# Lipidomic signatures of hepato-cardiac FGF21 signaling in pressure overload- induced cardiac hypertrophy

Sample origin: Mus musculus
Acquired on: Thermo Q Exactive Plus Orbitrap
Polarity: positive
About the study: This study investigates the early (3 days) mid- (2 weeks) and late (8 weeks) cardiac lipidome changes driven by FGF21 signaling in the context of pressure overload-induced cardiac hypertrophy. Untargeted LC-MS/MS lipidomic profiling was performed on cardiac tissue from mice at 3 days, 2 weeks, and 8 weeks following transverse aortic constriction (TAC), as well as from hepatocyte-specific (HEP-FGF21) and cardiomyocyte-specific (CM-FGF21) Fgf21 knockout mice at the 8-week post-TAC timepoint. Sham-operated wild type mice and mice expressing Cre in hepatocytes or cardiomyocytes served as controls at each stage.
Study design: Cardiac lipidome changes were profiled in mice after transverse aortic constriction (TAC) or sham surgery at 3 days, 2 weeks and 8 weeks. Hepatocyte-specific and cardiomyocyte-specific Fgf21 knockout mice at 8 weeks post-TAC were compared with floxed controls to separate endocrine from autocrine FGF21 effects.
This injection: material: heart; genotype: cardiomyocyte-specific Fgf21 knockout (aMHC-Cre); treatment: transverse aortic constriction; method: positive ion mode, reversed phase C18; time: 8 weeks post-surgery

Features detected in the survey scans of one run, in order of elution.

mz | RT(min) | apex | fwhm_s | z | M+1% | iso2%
264.182 | 0.19 | 3.4e5 | 23 | - | - | -
242.150 | 0.25 | 3.8e5 | 15 | - | - | -
236.140 | 0.34 | 3.7e5 | 17 | - | - | -
317.234 | 0.34 | 3.3e5 | 11 | - | - | -
216.171 | 0.34 | 3.2e5 | 11 | - | - | -
238.107 | 0.38 | 3.4e5 | 17 | - | - | -
193.153 | 0.38 | 3.3e5 | 32 | - | - | -
170.137 | 0.41 | 3.6e5 | 21 | - | - | -
836.595 | 0.44 | 3.6e5 | 10 | - | - | -
265.210 | 0.47 | 5.7e5 | 74 | - | - | -
209.201 | 0.47 | 3.8e5 | 24 | - | - | -
193.097 | 0.51 | 3.6e5 | 24 | - | - | -
816.720 | 0.54 | 3.7e5 | 21 | - | - | -
681.651 | 0.54 | 3.4e5 | 9 | - | - | -
228.150 | 0.57 | 3.2e5 | 9 | - | - | -
184.082 | 0.66 | 9.2e5 | 15 | - | - | -
229.202 | 0.66 | 7.7e5 | 12 | - | - | -
170.066 | 0.66 | 6.4e5 | 10 | - | - | -
299.182 | 0.66 | 6.3e5 | 10 | - | - | -
249.215 | 0.69 | 4.1e5 | 95 | - | - | -
319.249 | 0.69 | 3.3e5 | 17 | - | - | -
236.140 | 0.76 | 3.7e5 | 26 | - | - | -
187.108 | 0.76 | 3.4e5 | 17 | - | - | -
180.158 | 0.79 | 3.9e5 | 21 | - | - | -
224.187 | 0.82 | 4.3e5 | 34 | - | - | -
283.202 | 0.82 | 4.0e5 | 19 | - | - | -
285.334 | 0.82 | 3.8e5 | 62 | - | - | -
151.112 | 0.82 | 3.5e5 | 19 | - | - | -
279.237 | 0.82 | 3.5e5 | 15 | - | - | -
836.596 | 0.85 | 1.0e6 | 9 | - | - | -
617.467 | 0.88 | 5.0e5 | 13 | - | - | -
265.166 | 0.88 | 4.1e5 | 112 | - | - | -
218.154 | 0.88 | 4.0e5 | 53 | - | - | -
253.210 | 0.88 | 3.7e5 | 17 | - | - | -
202.119 | 0.88 | 3.7e5 | 30 | - | - | -
557.399 | 0.91 | 7.9e5 | 19 | - | - | -
281.222 | 0.91 | 3.9e5 | 31 | - | - | -
231.161 | 0.91 | 3.4e5 | 22 | - | - | -
293.186 | 0.94 | 3.7e5 | 36 | - | - | -
193.161 | 0.94 | 3.1e5 | 17 | - | - | -
252.179 | 0.97 | 3.8e5 | 26 | - | - | -
267.229 | 1.01 | 4.3e5 | 48 | - | - | -
157.097 | 1.07 | 4.1e5 | 53 | - | - | -
239.158 | 1.07 | 3.9e5 | 66 | - | - | -
209.201 | 1.07 | 3.5e5 | 10 | - | - | -
228.150 | 1.07 | 3.3e5 | 17 | - | - | -
317.234 | 1.10 | 3.1e5 | 13 | - | - | -
275.175 | 1.14 | 3.5e5 | 17 | - | - | -
151.112 | 1.14 | 3.4e5 | 23 | - | - | -
178.086 | 1.16 | 3.7e5 | 19 | - | - | -
308.197 | 1.29 | 4.0e5 | 34 | - | - | -
159.121 | 1.29 | 4.0e5 | 21 | - | - | -
162.111 | 1.29 | 3.9e5 | 48 | - | - | -
236.140 | 1.29 | 3.9e5 | 70 | - | - | -
186.128 | 1.29 | 3.6e5 | 17 | - | - | -
197.184 | 1.42 | 3.2e5 | 27 | - | - | -
170.129 | 1.48 | 3.4e5 | 17 | - | - | -
177.124 | 1.51 | 1.3e6 | 66 | - | - | -
181.153 | 1.51 | 3.3e5 | 15 | - | - | -
162.112 | 1.54 | 5.1e5 | 62 | - | - | -
228.150 | 1.54 | 4.0e5 | 77 | - | - | -
317.234 | 1.54 | 3.6e5 | 24 | - | - | -
163.087 | 1.57 | 4.4e5 | 83 | - | - | -
307.213 | 1.57 | 3.5e5 | 36 | - | - | -
265.210 | 1.61 | 4.7e5 | 32 | - | - | -
263.195 | 1.61 | 4.2e5 | 15 | - | - | -
242.150 | 1.64 | 3.5e5 | 28 | - | - | -
189.102 | 1.67 | 3.8e5 | 27 | - | - | -
331.249 | 1.67 | 3.5e5 | 17 | - | - | -
193.161 | 1.67 | 3.4e5 | 34 | - | - | -
259.165 | 1.67 | 3.3e5 | 23 | - | - | -
340.394 | 1.70 | 3.9e5 | 45 | - | - | -
151.112 | 1.70 | 3.6e5 | 13 | - | - | -
188.165 | 1.76 | 3.5e5 | 64 | - | - | -
245.176 | 1.79 | 3.4e5 | 29 | - | - | -
321.276 | 1.83 | 3.8e5 | 32 | - | - | -
198.197 | 1.86 | 3.6e5 | 39 | - | - | -
264.182 | 1.89 | 3.8e5 | 25 | - | - | -
320.281 | 1.89 | 3.3e5 | 21 | - | - | -
211.156 | 1.92 | 4.1e5 | 70 | - | - | -
193.097 | 1.92 | 3.8e5 | 34 | - | - | -
223.155 | 1.96 | 4.5e5 | 102 | - | - | -
267.229 | 1.96 | 3.9e5 | 27 | - | - | -
295.260 | 2.02 | 4.2e5 | 64 | - | - | -
152.126 | 2.05 | 4.0e5 | 70 | - | - | -
263.195 | 2.08 | 3.6e5 | 45 | - | - | -
151.112 | 2.08 | 3.6e5 | 15 | - | - | -
218.154 | 2.11 | 3.4e5 | 19 | - | - | -
224.187 | 2.14 | 3.7e5 | 58 | - | - | -
242.150 | 2.14 | 3.5e5 | 13 | - | - | -
213.196 | 2.14 | 3.2e5 | 21 | - | - | -
229.199 | 2.17 | 3.5e5 | 22 | - | - | -
308.197 | 2.17 | 3.4e5 | 17 | - | - | -
178.086 | 2.21 | 3.8e5 | 76 | - | - | -
180.158 | 2.21 | 3.5e5 | 115 | - | - | -
284.197 | 2.21 | 3.4e5 | 23 | - | - | -
186.128 | 2.27 | 3.5e5 | 22 | - | - | -
268.238 | 2.30 | 4.1e5 | 68 | - | - | -
231.160 | 2.30 | 3.3e5 | 19 | - | - | -
257.150 | 2.33 | 3.2e5 | 13 | - | - | -
